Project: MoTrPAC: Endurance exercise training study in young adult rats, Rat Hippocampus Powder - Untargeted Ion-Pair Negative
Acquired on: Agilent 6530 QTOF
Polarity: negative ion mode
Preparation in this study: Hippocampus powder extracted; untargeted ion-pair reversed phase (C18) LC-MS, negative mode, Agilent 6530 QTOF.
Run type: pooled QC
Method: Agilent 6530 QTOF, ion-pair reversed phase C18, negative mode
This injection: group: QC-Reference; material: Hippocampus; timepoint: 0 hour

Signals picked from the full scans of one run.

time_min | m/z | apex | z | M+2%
1.10 | 1138.893 | 1.7e3 | - | -
1.10 | 952.492 | 1.7e3 | - | -
1.10 | 936.518 | 1.6e3 | - | -
1.10 | 794.905 | 1.5e3 | - | -
1.10 | 1192.943 | 1.2e3 | - | -
1.10 | 903.504 | 9.6e2 | - | -
1.11 | 1180.966 | 2.3e3 | 2 | -
1.11 | 1091.466 | 2.3e3 | - | -
1.11 | 1079.069 | 2.2e3 | - | -
1.11 | 977.515 | 2.2e3 | - | -
1.11 | 1013.042 | 2.0e3 | - | -
1.11 | 1133.515 | 2.0e3 | - | -
1.11 | 1095.043 | 1.8e3 | - | -
1.11 | 698.927 | 1.7e3 | - | -
1.11 | 1145.093 | 1.6e3 | - | -
1.11 | 861.070 | 1.6e3 | - | -
1.11 | 1177.041 | 1.4e3 | - | -
1.13 | 719.114 | 2.4e3 | - | -
1.13 | 931.040 | 1.7e3 | - | -
1.13 | 864.007 | 1.7e3 | - | -
1.13 | 849.041 | 1.7e3 | - | -
1.13 | 883.120 | 1.7e3 | - | -
1.13 | 1179.007 | 1.6e3 | - | -
1.15 | 1020.017 | 2.3e3 | - | -
1.15 | 750.056 | 1.9e3 | - | -
1.15 | 1028.002 | 1.9e3 | - | -
1.15 | 1095.987 | 1.8e3 | - | -
1.15 | 1035.993 | 1.7e3 | - | -
1.15 | 1041.037 | 9.8e2 | - | -
1.16 | 1191.980 | 2.4e3 | - | -
1.16 | 537.013 | 2.1e3 | - | -
1.16 | 684.029 | 2.1e3 | - | -
1.16 | 1039.000 | 2.0e3 | - | -
1.16 | 668.983 | 1.5e3 | - | -
1.18 | 579.057 | 2.3e3 | - | -
1.18 | 740.964 | 2.0e3 | - | -
1.18 | 560.985 | 1.9e3 | - | -
1.18 | 981.999 | 1.9e3 | - | -
1.18 | 924.033 | 1.6e3 | - | -
1.18 | 969.949 | 1.6e3 | - | -
